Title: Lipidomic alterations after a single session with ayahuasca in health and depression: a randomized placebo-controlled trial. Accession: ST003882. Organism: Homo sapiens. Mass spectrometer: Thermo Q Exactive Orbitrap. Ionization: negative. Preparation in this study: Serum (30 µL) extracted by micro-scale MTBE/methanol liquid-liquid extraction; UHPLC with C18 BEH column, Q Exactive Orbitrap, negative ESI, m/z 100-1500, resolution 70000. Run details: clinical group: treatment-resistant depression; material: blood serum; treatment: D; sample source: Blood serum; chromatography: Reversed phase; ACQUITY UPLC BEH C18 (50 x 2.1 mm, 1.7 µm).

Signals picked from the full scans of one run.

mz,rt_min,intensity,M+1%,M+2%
698.328,8.79,2.7e5,-,-
731.477,8.79,2.6e5,-,-
931.567,8.79,2.5e5,52,-
411.348,8.79,2.4e5,-,-
369.301,8.79,2.3e5,-,-
717.462,8.79,2.3e5,-,-
116.579,8.79,2.1e5,-,-
371.170,8.79,2.1e5,-,-
217.088,8.79,2.0e5,-,-
141.012,8.79,2.0e5,-,-
239.129,8.79,1.8e5,-,-
116.204,8.79,1.7e5,-,-
675.541,8.79,1.6e5,-,-
488.292,8.79,1.6e5,-,-
854.536,8.79,1.3e5,-,-
289.129,8.79,9.9e4,-,-
517.266,8.80,4.1e5,-,-
497.316,8.80,3.0e5,-,-
509.334,8.80,1.7e5,-,-
116.080,8.80,1.7e5,-,-
387.330,8.80,1.6e5,-,-
197.309,8.80,1.5e5,-,-
301.129,8.80,1.5e5,-,-
361.187,8.80,1.3e5,-,-
287.114,8.80,9.9e4,-,-
484.265,8.82,3.3e5,-,-
336.964,8.82,2.0e5,-,-
241.181,8.82,1.9e5,-,-
271.228,8.82,1.7e5,-,-
485.214,8.82,1.7e5,-,-
393.171,8.82,1.5e5,-,-
149.009,8.82,1.5e5,-,-
209.004,8.82,1.3e5,-,-
245.997,8.83,1.4e5,-,-
156.005,8.83,1.1e5,-,-
466.576,8.84,2.3e5,-,-
548.298,8.84,2.1e5,-,-
256.946,8.84,2.1e5,-,-
861.549,8.84,1.9e5,-,-
394.981,8.84,1.5e5,-,-
285.271,8.85,2.4e5,-,-
228.045,8.85,2.4e5,-,-
448.998,8.85,1.9e5,-,-
387.203,8.85,1.8e5,-,-
431.228,8.85,1.5e5,-,-
408.869,8.85,1.4e5,-,-
257.240,8.85,1.1e5,-,-
375.203,8.87,2.4e5,-,-
248.080,8.87,1.9e5,-,-
479.306,8.87,1.8e5,-,-
766.287,8.87,1.4e5,-,-
223.028,8.87,1.2e5,-,-
519.349,8.88,2.8e5,-,-
330.893,8.88,2.2e5,-,-
203.029,8.88,2.0e5,-,-
283.192,8.88,1.6e5,-,-
629.339,8.88,1.4e5,-,-
466.337,8.89,3.5e5,-,-
517.301,8.89,2.1e5,-,-
605.250,8.89,1.8e5,-,-
203.983,8.89,1.6e5,-,-
545.228,8.89,1.6e5,-,-
158.989,8.89,1.4e5,-,-
169.017,8.89,1.2e5,-,-
229.108,8.89,1.1e5,-,-
141.061,8.90,1.6e5,-,-
227.092,8.90,1.6e5,-,-
475.254,8.90,1.6e5,-,-
141.053,8.91,1.4e5,-,-
200.174,8.92,1.9e5,-,-
178.095,8.92,1.7e5,-,-
643.356,8.92,1.5e5,-,-
345.228,8.92,1.5e5,-,-
301.077,8.92,1.3e5,-,-
354.014,8.92,1.2e5,-,-
255.124,8.94,1.4e5,-,-
134.865,8.94,1.2e5,-,-
647.511,8.95,2.5e5,-,-
215.129,8.95,2.0e5,-,-
146.025,8.95,2.0e5,-,-
216.989,8.95,2.0e5,-,-
529.269,8.95,1.8e5,-,-
509.315,8.96,1.6e5,-,-
239.129,8.96,1.6e5,-,-
425.364,8.96,1.4e5,-,-
314.915,8.96,1.1e5,-,-
625.287,8.97,2.4e5,-,-
156.944,8.97,1.9e5,-,-
681.301,8.97,1.9e5,-,-
628.342,8.97,1.6e5,-,-
241.145,8.97,1.5e5,-,-
854.536,8.97,1.4e5,-,-
478.932,8.97,1.3e5,-,-
392.905,8.97,1.2e5,-,-
202.997,8.97,1.0e5,-,-
137.027,8.98,4.0e5,-,-
621.262,8.98,2.3e5,-,-
463.328,8.98,2.3e5,-,-
408.286,8.98,2.2e5,-,-
633.494,8.98,2.2e5,-,-
629.300,8.98,2.1e5,-,-
358.945,8.98,1.7e5,-,-
442.979,8.98,1.6e5,-,-
369.301,8.98,1.5e5,-,-
227.129,8.98,1.2e5,-,-
641.261,9.00,3.6e5,-,-
487.290,9.00,2.7e5,-,-
694.248,9.00,2.6e5,-,-
484.313,9.00,2.5e5,-,-
913.557,9.00,1.4e5,-,-
537.487,9.00,1.4e5,-,-
173.045,9.00,1.4e5,-,-
141.011,9.01,2.8e5,-,-
465.235,9.01,2.5e5,-,-
365.032,9.01,2.4e5,-,-
548.298,9.01,2.3e5,-,-
437.025,9.01,2.2e5,-,-
257.139,9.01,2.0e5,-,-
839.575,9.01,1.6e5,-,-
677.292,9.01,1.3e5,-,-
159.976,9.01,1.0e5,-,-
217.014,9.02,4.0e5,-,-
465.361,9.02,3.7e5,-,-
180.067,9.02,1.9e5,-,-
401.218,9.02,1.8e5,-,-
470.310,9.02,1.6e5,-,-
717.461,9.02,1.6e5,-,-
336.910,9.02,1.6e5,-,-
182.989,9.02,1.2e5,-,-
162.020,9.02,1.2e5,-,-
616.272,9.03,2.7e5,-,-
203.029,9.03,2.1e5,-,-
853.535,9.03,1.6e5,-,-
619.325,9.03,1.5e5,-,-
378.059,9.03,1.3e5,-,-
135.045,9.04,2.7e5,-,-
217.108,9.04,1.6e5,-,-
116.080,9.04,1.5e5,-,-
113.061,9.04,1.4e5,-,-
387.329,9.04,1.3e5,-,-
204.026,9.04,1.2e5,-,-
200.945,9.06,1.6e5,-,-
315.927,9.06,1.3e5,-,-
211.134,9.07,2.1e5,-,-
375.203,9.07,1.4e5,-,-
187.134,9.07,1.2e5,-,-
141.011,9.08,3.0e5,-,-
492.247,9.08,2.5e5,-,-
495.318,9.08,1.6e5,-,-
183.033,9.08,1.5e5,-,-
148.970,9.08,1.3e5,-,-
194.989,9.09,1.7e5,-,-
157.051,9.09,1.6e5,-,-
333.155,9.09,1.5e5,-,-
485.214,9.09,1.4e5,-,-
285.207,9.09,1.3e5,-,-
100.934,9.09,1.3e5,-,-
116.929,9.09,1.3e5,-,-
563.276,9.10,3.0e5,-,-
248.080,9.10,2.0e5,-,-
201.077,9.10,1.6e5,-,-
301.166,9.10,1.6e5,-,-
397.332,9.10,1.5e5,-,-
255.124,9.10,1.3e5,-,-
465.244,9.12,2.4e5,-,-
558.302,9.12,1.8e5,-,-
566.380,9.12,1.8e5,-,-
173.118,9.12,1.7e5,-,-
209.004,9.12,1.6e5,-,-
359.208,9.12,1.4e5,-,-
465.568,9.13,4.1e5,-,-
379.252,9.13,2.2e5,-,-
508.481,9.13,2.0e5,-,-
408.868,9.13,1.7e5,-,-
516.935,9.13,1.7e5,-,-
659.548,9.13,1.6e5,-,-
446.261,9.13,1.6e5,-,-
551.343,9.13,1.5e5,-,-
127.040,9.13,1.5e5,-,-
361.012,9.13,1.5e5,-,-
341.196,9.13,1.4e5,-,-
375.166,9.13,1.2e5,-,-
116.455,9.13,1.0e5,-,-
697.327,9.14,4.1e5,-,-
377.003,9.14,2.0e5,-,-
203.983,9.14,2.0e5,-,-
466.582,9.14,1.8e5,-,-
203.030,9.14,1.7e5,-,-
588.306,9.15,1.8e5,-,-
328.959,9.15,1.6e5,-,-
403.197,9.15,1.3e5,-,-
116.453,9.15,1.3e5,-,-
617.268,9.15,1.3e5,-,-
221.999,9.15,1.3e5,-,-
162.020,9.15,1.2e5,-,-
227.165,9.17,1.9e5,-,-
517.280,9.17,1.7e5,-,-
457.998,9.17,1.7e5,-,-
844.607,9.17,1.7e5,-,-
336.964,9.17,1.3e5,-,-
